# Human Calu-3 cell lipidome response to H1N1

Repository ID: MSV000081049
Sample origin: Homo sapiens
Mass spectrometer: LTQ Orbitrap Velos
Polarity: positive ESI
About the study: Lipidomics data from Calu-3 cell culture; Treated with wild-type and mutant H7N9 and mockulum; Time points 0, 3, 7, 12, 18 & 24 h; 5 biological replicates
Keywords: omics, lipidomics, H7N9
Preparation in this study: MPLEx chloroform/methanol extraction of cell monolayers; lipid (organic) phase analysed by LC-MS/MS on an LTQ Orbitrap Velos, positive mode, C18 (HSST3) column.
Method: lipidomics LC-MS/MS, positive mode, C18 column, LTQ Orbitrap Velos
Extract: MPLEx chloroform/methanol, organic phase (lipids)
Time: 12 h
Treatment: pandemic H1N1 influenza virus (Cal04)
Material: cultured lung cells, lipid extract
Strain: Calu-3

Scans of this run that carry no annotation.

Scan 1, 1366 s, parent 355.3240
#Peak m/z	int [%]
267.013	100
295.164	49
337.169	26
338.141	20
313.044	13
281.311	11
339.076	9
289.715	8
318.888	8
296.231	7
267.938	7
297.121	5
255.205	5
285.118	5
290.343	5
311.220	5
309.094	5
157.102	4
327.408	4
301.280	4
206.258	4
211.833	3
163.175	3
207.170	3
155.102	3
178.927	3
119.045	3
314.214	2

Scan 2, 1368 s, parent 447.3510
#Peak m/z	int [%]
429.318	100
289.148	45
391.105	37
387.201	31
141.075	24
298.317	16
430.324	16
403.482	13
297.329	12
307.229	12
431.236	11
389.269	9
321.116	8
335.352	7
325.041	6
392.138	6
279.147	5
153.130	5
373.108	5
411.376	5
149.038	4
304.269	4
417.074	4
415.329	4
405.431	4
388.220	4
439.415	3
335.993	3

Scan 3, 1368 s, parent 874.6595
#Peak m/z	int [%]
184.073	100
115.075	43
526.287	22
689.643	14
308.198	9
301.212	8
255.097	8
640.668	8
787.479	8
613.133	7
546.347	7
400.074	7
116.860	7
631.584	7
845.425	7
350.081	6
246.839	6
99.128	6

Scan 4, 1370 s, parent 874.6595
#Peak m/z	int [%]
689.640	100
856.492	31
787.536	24
857.564	20
813.263	19
590.196	13
815.266	10
526.194	10
754.563	9
814.281	6
789.499	6
614.517	5
838.701	5
850.715	5
792.480	5
557.309	4
870.615	4
836.002	4
830.636	4
828.636	4
543.273	4
788.466	4
591.185	4
776.551	3
810.687	3
592.636	3
631.827	3
816.243	3

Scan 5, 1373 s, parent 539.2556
#Peak m/z	int [%]
483.199	100
159.045	39
231.038	30
253.087	18
174.961	11
287.141	3
131.033	3
521.325	3
141.091	2

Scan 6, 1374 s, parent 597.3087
#Peak m/z	int [%]
579.349	100
541.357	38
387.263	36
536.090	33
509.266	32
506.870	27
580.354	24
473.432	21
512.548	21
561.451	19
582.168	18
313.271	17
523.162	16
315.323	16
502.947	15
593.233	15
539.024	15
423.259	15
554.084	15
581.046	14
437.437	14
351.019	14
297.347	13
569.881	13
219.179	13
227.273	12
534.990	12
162.150	12

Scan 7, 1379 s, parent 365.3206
#Peak m/z	int [%]
255.177	100
309.193	42
283.194	40
213.179	36
269.177	29
161.112	24
201.094	24
253.102	23
241.240	23
295.242	21
199.115	21
227.102	21
347.197	19
203.081	18
215.116	17
281.288	16
229.140	15
159.022	15
239.123	14
231.260	13
173.060	12
217.125	12
187.067	11
323.269	11
191.120	10
177.152	10
267.108	10
163.156	9

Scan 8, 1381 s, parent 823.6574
#Peak m/z	int [%]
725.578	100
805.768	58
764.557	52
787.229	33
567.191	28
806.493	25
763.389	23
780.310	23
736.955	23
791.716	18
779.394	18
792.398	17
532.241	16
640.566	16
691.788	15
696.021	14
807.308	14
810.206	14
720.110	13
797.314	13
421.276	11
616.773	11
481.396	10
184.018	10
641.627	10
466.032	10
649.722	10
501.144	10

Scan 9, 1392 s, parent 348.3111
#Peak m/z	int [%]
136.062	100
305.028	28
230.137	15
238.990	12
196.088	12
336.380	12
344.370	12
177.045	12
208.977	12
95.972	10

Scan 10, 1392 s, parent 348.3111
#Peak m/z	int [%]
330.269	100
276.180	77
331.177	61
329.310	40
287.989	38
306.089	30
274.244	28
318.206	27
135.015	24
192.148	24
344.019	23
140.184	19
263.019	18
230.099	18
136.002	17
314.023	17
302.085	15
208.132	14
304.265	13
246.128	13
242.859	13
306.716	12
151.032	12
200.173	12
316.266	12
243.953	12
90.088	10
217.090	10

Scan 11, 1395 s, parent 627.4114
#Peak m/z	int [%]
341.275	100
609.256	69
566.273	46
503.737	31
571.261	30
582.925	27
451.157	23
269.877	20
175.058	20
547.591	19
596.993	17
311.138	16
371.446	16
542.117	16
313.305	15
612.650	14
568.962	14
624.144	13
510.205	12
567.227	11
465.224	11
269.267	10
296.226	10
515.534	10
569.919	8
540.060	8
555.147	8
505.131	8

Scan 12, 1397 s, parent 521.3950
#Peak m/z	int [%]
503.306	100
504.367	36
461.214	36
327.115	32
309.197	20
295.174	16
313.106	15
485.431	14
399.188	12
425.231	12
463.401	11
207.149	10
460.480	9
462.300	9
447.271	8
167.031	8
477.167	8
307.056	8
433.284	8
219.113	7
117.042	7
249.119	7
478.199	7
339.269	6
321.144	6
283.254	6
401.298	6
459.313	6

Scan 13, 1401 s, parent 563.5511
#Peak m/z	int [%]
545.348	100
489.272	31
546.159	29
282.281	29
555.190	26
503.100	23
527.272	20
507.248	20
505.126	20
476.335	15
517.378	11
342.359	10
504.063	9
528.341	8
554.460	8
519.300	7
487.466	6
535.343	6
307.238	5
501.534	5
393.993	5
441.301	5
521.495	5
477.457	5
479.091	5
411.335	5
475.355	4
233.014	4

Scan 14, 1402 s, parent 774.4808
#Peak m/z	int [%]
183.951	100
756.425	35
716.300	9
687.616	7
700.408	6
738.536	6
686.380	6
684.412	5
744.338	5
518.110	5
741.610	5
714.435	4
651.469	4
746.415	4
566.175	4
337.158	4
742.495	4
509.216	4
447.110	3
638.442	3
589.770	3
731.468	3
757.658	3
568.265	3
761.387	3
633.551	3
629.606	3
748.175	3

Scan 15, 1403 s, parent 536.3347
#Peak m/z	int [%]
395.315	100
299.061	32
281.051	27
415.036	17
149.045	17
476.871	7
462.209	6
280.004	6
184.073	5
344.976	5
341.017	4
221.084	4
359.028	4
417.856	4
298.015	4
223.064	3
167.056	3
223.979	2
336.328	2

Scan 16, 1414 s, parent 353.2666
#Peak m/z	int [%]
335.170	100
317.332	41
293.065	19
311.345	16
225.244	13
270.979	10
249.141	10
294.800	8
151.089	7
221.098	7
279.206	7
105.060	6
308.321	6
259.263	6
306.944	6
265.147	6
315.300	6
183.181	6
282.958	5
191.157	5
281.351	5
261.283	5
165.070	4
233.197	4
136.079	4
230.051	4
272.959	4
246.090	3

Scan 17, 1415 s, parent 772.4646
#Peak m/z	int [%]
184.024	100
744.540	32
554.355	19
713.684	18
754.066	14
729.578	13
737.482	12
516.340	11
728.325	10
464.344	8
754.702	8
336.019	7
604.490	7
613.412	7
755.566	6
736.307	5
730.366	5
587.881	5
712.355	5
714.479	5
580.318	5
740.546	4
578.628	4
543.457	4
308.114	4
435.160	4
766.223	4
675.208	4

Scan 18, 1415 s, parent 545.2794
#Peak m/z	int [%]
229.002	100
184.073	93
356.122	85
183.041	48
213.124	40
445.267	26
489.220	26
527.391	25
276.955	24
539.073	23
109.044	23
276.736	21
189.185	20
258.764	20
109.099	20
95.975	19
149.902	19
183.207	17

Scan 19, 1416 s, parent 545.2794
#Peak m/z	int [%]
435.087	100
527.369	38
489.359	34
487.263	18
526.650	18
509.305	12
485.443	10
528.279	10
457.205	9
445.235	8
483.225	6
215.092	6
517.365	5
504.045	5
536.316	4
518.341	4
501.083	4
184.102	4
502.120	4
381.213	4
486.368	4
425.217	4
289.111	3
503.240	3
416.168	3
379.246	3
530.110	3
351.239	3

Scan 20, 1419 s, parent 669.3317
#Peak m/z	int [%]
613.255	100
557.291	8
369.238	7
614.412	4

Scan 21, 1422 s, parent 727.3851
#Peak m/z	int [%]
667.523	100
709.441	30
668.479	19
628.626	18
708.551	16
445.217	14
544.375	7
395.161	7
469.829	7
463.350	6
543.256	5
472.910	5
279.249	5
337.320	5
666.693	5
548.329	4
512.306	4
671.327	4
585.073	4
443.208	3
691.005	3
448.850	3
710.893	3
665.395	3
612.429	3
683.463	3
467.351	3
677.572	3

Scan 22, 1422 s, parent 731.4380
#Peak m/z	int [%]
184.073	100
475.872	32
474.870	19
672.093	17
476.871	16
493.883	14
191.142	11
673.092	8
185.077	7
492.884	7
690.105	4
135.081	4
415.855	4
97.076	4
619.268	3
477.071	3
288.906	3
416.857	3
611.061	3
146.982	3
475.070	2
106.881	2
617.829	2
340.292	2
311.013	2
122.079	2

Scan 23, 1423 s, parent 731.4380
#Peak m/z	int [%]
712.977	100
671.403	32
611.244	25
475.938	21
184.042	20
670.542	18
713.968	17
435.175	17
709.750	16
695.764	15
476.949	15
722.578	15
519.377	14
403.189	14
701.056	13
592.005	12
669.707	12
581.494	12
513.119	12
668.640	12
474.997	11
632.553	11
685.705	11
442.193	9
700.359	9
682.834	9
719.342	9
687.401	9

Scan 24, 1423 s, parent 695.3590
#Peak m/z	int [%]
184.073	100
185.076	18
506.352	9
687.197	5
312.161	5
341.073	5
100.114	5
176.995	5
438.022	4
101.136	4
279.327	4
185.011	4
113.942	4
131.847	4
271.812	4
186.135	4
316.755	4

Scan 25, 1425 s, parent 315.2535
#Peak m/z	int [%]
199.035	100
298.271	76
297.272	49
187.124	32
117.111	32
101.044	31
217.123	26
173.033	22
269.246	17
245.056	10
273.158	10
211.105	9
213.172	9
189.028	8
215.101	8
193.100	7
257.168	6
259.205	6
201.078	6
197.065	6
171.062	6
255.181	6
231.033	5
243.109	5
311.240	4
183.118	4
285.101	4
241.264	3

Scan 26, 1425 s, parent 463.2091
#Peak m/z	int [%]
224.979	100
463.208	45
461.193	22
223.978	20
459.178	6
208.983	4
460.191	4
207.975	3
222.976	3
235.205	2

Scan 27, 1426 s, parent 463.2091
#Peak m/z	int [%]
461.214	100
445.380	55
460.181	34
444.442	15
443.298	10
459.261	8
427.340	7
403.399	7
446.341	7
405.296	6
421.308	6
257.066	6
407.243	6
207.043	6
419.340	4
375.455	4
417.282	3
386.128	3
364.441	3
422.039	3
431.205	3
434.998	3
454.755	3
297.133	3
343.135	3
290.226	2
323.145	2
206.018	2

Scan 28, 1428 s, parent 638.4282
#Peak m/z	int [%]
583.247	100
527.185	32
380.315	25
582.245	22
184.073	19
526.184	19
301.212	16
185.077	7
394.086	7
157.086	6
439.388	6
186.077	5
171.102	5
393.085	4
395.088	4
283.259	3
523.139	3
228.067	3
469.216	3
311.301	3
148.185	3
601.435	3
227.116	3
125.111	3
473.766	3
91.975	3

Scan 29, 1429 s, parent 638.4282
#Peak m/z	int [%]
583.308	100
582.557	32
383.229	19
527.247	5
621.293	4
451.362	4
227.045	4
483.420	3
626.956	2
515.384	2
301.243	2
584.399	2
353.328	2
380.222	2

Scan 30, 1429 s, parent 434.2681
#Peak m/z	int [%]
178.027	100
162.009	84
98.984	54
179.035	45
137.001	37
163.004	21
210.950	14
138.993	9
120.982	7
125.000	6
184.073	5
208.953	5
212.946	3
179.995	3
121.977	3
211.953	2
148.988	2

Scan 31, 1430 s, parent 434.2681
#Peak m/z	int [%]
177.940	100
322.860	94
320.946	54
323.948	49
321.875	41
229.039	28
416.215	26
379.192	26
417.017	25
324.984	23
162.010	19
178.965	10
136.919	9
210.935	9
320.030	9
374.278	7
393.086	6
336.196	6
182.978	4
377.118	4
388.066	4
163.024	4
425.160	4
318.956	4
209.015	4
398.384	3
184.086	3
334.143	3

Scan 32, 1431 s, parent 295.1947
#Peak m/z	int [%]
277.250	100
207.085	22
217.122	21
236.086	15
231.118	11
275.293	11
266.985	10
182.996	10
253.115	9
179.212	7
239.300	7
193.113	6
111.134	6
254.266	6
225.183	6
145.179	5
252.246	5
278.347	5
259.310	5
175.107	5
263.198	4
235.071	4
155.071	4
222.242	3
171.047	3
182.214	3
88.077	3
177.145	2

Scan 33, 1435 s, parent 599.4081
#Peak m/z	int [%]
220.178	100
219.174	90
221.180	39
343.152	3
163.112	3
344.152	3

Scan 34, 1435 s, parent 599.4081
#Peak m/z	int [%]
220.110	100
219.126	79
582.355	35
221.140	34
581.600	13
526.377	7
525.405	3
580.634	3
452.392	3

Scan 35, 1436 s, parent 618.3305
#Peak m/z	int [%]
618.334	100
319.247	28
600.355	23
601.046	17
559.577	17
599.524	14
574.153	13
582.450	11
447.237	10
171.977	10
277.313	9
513.296	9
466.276	9
598.251	6
494.432	6
557.089	6
530.674	4
300.261	4
380.344	4
362.954	4
475.289	3
184.173	3
429.377	3

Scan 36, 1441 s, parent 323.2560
#Peak m/z	int [%]
305.164	100
321.108	90
263.119	19
210.915	18
290.978	15
315.058	14
253.284	12
262.052	10
213.256	10
97.055	10
208.040	9
293.253	9
115.124	8
82.993	8
319.236	8
277.190	8
191.128	6
306.050	6
246.998	6
225.212	5
264.207	5
280.247	5
192.004	4
208.805	3
167.011	3
221.074	3

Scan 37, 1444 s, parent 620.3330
#Peak m/z	int [%]
574.333	100
490.345	69
602.552	62
560.494	55
265.181	54
509.181	35
266.195	33
415.318	31
468.472	31
603.297	30
463.042	20
562.306	20
577.103	18
505.435	17
563.291	16
600.715	16
611.034	16
584.043	9

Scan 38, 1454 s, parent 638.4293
#Peak m/z	int [%]
582.245	100
526.182	37
581.240	11
393.085	10
525.179	9
394.088	7
184.073	6
337.023	4
470.121	3
469.119	2
338.030	2

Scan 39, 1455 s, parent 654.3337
#Peak m/z	int [%]
398.230	100
637.608	60
593.327	38
397.230	36
636.596	26
635.744	22
293.248	20
436.069	19
613.799	19
619.217	19
568.518	18
522.246	16
525.537	15
413.308	14
618.303	14
283.263	13
625.004	12
590.336	12
597.155	11
610.736	11
471.858	10
386.069	10
395.950	9
483.252	9
240.214	9
576.496	8
296.296	7
455.486	7

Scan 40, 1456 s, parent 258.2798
#Peak m/z	int [%]
240.220	100
241.108	65
198.224	9
230.271	9
216.108	6
200.146	6
202.176	4
146.115	4
216.974	4
85.104	3
221.101	3
173.190	3
223.181	3
213.041	2
120.114	2

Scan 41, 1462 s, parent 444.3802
#Peak m/z	int [%]
426.776	100
427.406	71
341.153	44
384.264	36
311.171	30
408.257	19
221.127	18
205.091	17
367.254	15
385.190	14
386.993	14
105.102	13
335.117	13
416.333	12
193.038	12
389.430	12
223.040	12
309.171	12
386.224	12
321.365	11
207.177	11
316.293	11
233.005	10
181.154	9
167.086	9
374.381	8
347.302	8
245.176	8

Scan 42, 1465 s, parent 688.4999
#Peak m/z	int [%]
670.663	100
595.036	59
631.805	59
265.290	58
406.398	55
629.674	53
644.485	44
300.088	43
247.259	43
686.092	43
405.306	41
350.371	40
591.855	38
627.153	37
652.275	35
600.631	35
498.501	33
597.545	32
370.401	27
557.964	27
191.114	26
678.368	26
527.428	24
237.241	23
628.312	22
610.522	22
662.197	22
618.213	22

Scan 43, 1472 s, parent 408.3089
#Peak m/z	int [%]
266.139	100
390.420	80
221.197	73
362.390	71
391.379	62
250.208	62
222.178	56
220.242	48
267.194	45
249.157	41
364.122	39
406.401	34
294.125	28
376.107	28
372.085	22
353.195	21
327.944	20
334.347	20
377.245	19
323.169	18
347.913	17
387.268	15
331.148	14
365.731	14
315.932	13
294.767	13
250.931	11
364.750	10

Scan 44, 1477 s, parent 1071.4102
#Peak m/z	int [%]
511.105	100
433.119	84
479.079	35
347.082	21
304.940	15
287.107	10
529.114	8
497.092	6
589.966	5
168.946	5
343.706	5
455.772	5
443.858	5
274.968	4
609.364	4
976.215	4
463.219	4
261.843	4
938.543	4
266.921	4
463.750	4

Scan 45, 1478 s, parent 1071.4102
#Peak m/z	int [%]
1015.316	100
511.102	90
567.161	74
959.279	37
433.113	28
983.475	17
479.172	10
927.283	8
881.397	6
937.240	4
1039.431	3
1016.187	3

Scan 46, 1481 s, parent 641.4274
#Peak m/z	int [%]
581.325	100
624.680	85
515.388	85
623.369	83
460.514	69
296.687	66
582.375	59
558.961	54
553.502	52
283.237	52
447.425	50
395.260	49
563.438	46
317.116	45
544.285	44
539.505	42
304.206	41
435.370	41
598.309	37
583.298	36
343.304	35
556.065	34
480.231	32
604.094	32
399.295	29
568.748	28
319.152	27
518.588	25

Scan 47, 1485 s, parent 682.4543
#Peak m/z	int [%]
664.290	100
363.209	68
637.611	64
626.317	58
619.766	53
652.394	52
592.451	43
665.797	42
546.309	40
588.258	40
604.626	38
593.348	38
639.140	36
651.393	36
434.299	35
597.249	35
483.377	30
599.586	29
636.396	27
653.161	26
315.163	26
295.298	25
492.380	25
653.928	24
590.372	23
654.865	23
465.492	22
623.203	21

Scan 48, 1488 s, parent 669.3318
#Peak m/z	int [%]
613.274	100
557.285	6
614.196	6
650.812	5
195.012	4

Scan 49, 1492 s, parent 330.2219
#Peak m/z	int [%]
312.231	100
298.269	43
309.379	29
272.339	18
254.976	17
313.919	16
271.007	14
270.166	14
273.170	14
285.115	13
230.228	9
210.265	9
313.285	9
204.121	9
288.070	9
294.192	5
260.041	5
107.951	5
302.788	4
165.031	4
269.195	4
209.094	4
252.993	4
257.114	4
238.296	4
231.228	4
289.056	3
282.318	3

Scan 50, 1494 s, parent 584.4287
#Peak m/z	int [%]
311.263	100
524.238	96
566.419	81
567.494	70
229.161	65
525.347	55
219.071	37
371.170	37
526.538	24
528.197	24
565.580	20
184.032	19
541.230	18
220.241	12
497.336	12
554.302	11
527.281	11
425.358	9
538.396	9
540.164	8
499.340	8
546.118	8
537.649	7
339.983	7
413.248	6
428.212	6
412.359	6
556.399	6

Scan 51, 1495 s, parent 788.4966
#Peak m/z	int [%]
183.998	100
770.496	40
603.703	18
745.095	15
729.609	15
771.487	14
504.347	11
727.305	10
690.389	10
506.417	9
756.469	8
752.527	8
703.251	7
503.663	6
647.513	6
614.390	5
779.364	5
734.101	5
548.215	4
701.306	4
671.490	4
712.446	4
732.645	4
658.435	4
713.528	4
782.259	4
505.743	4
185.037	4
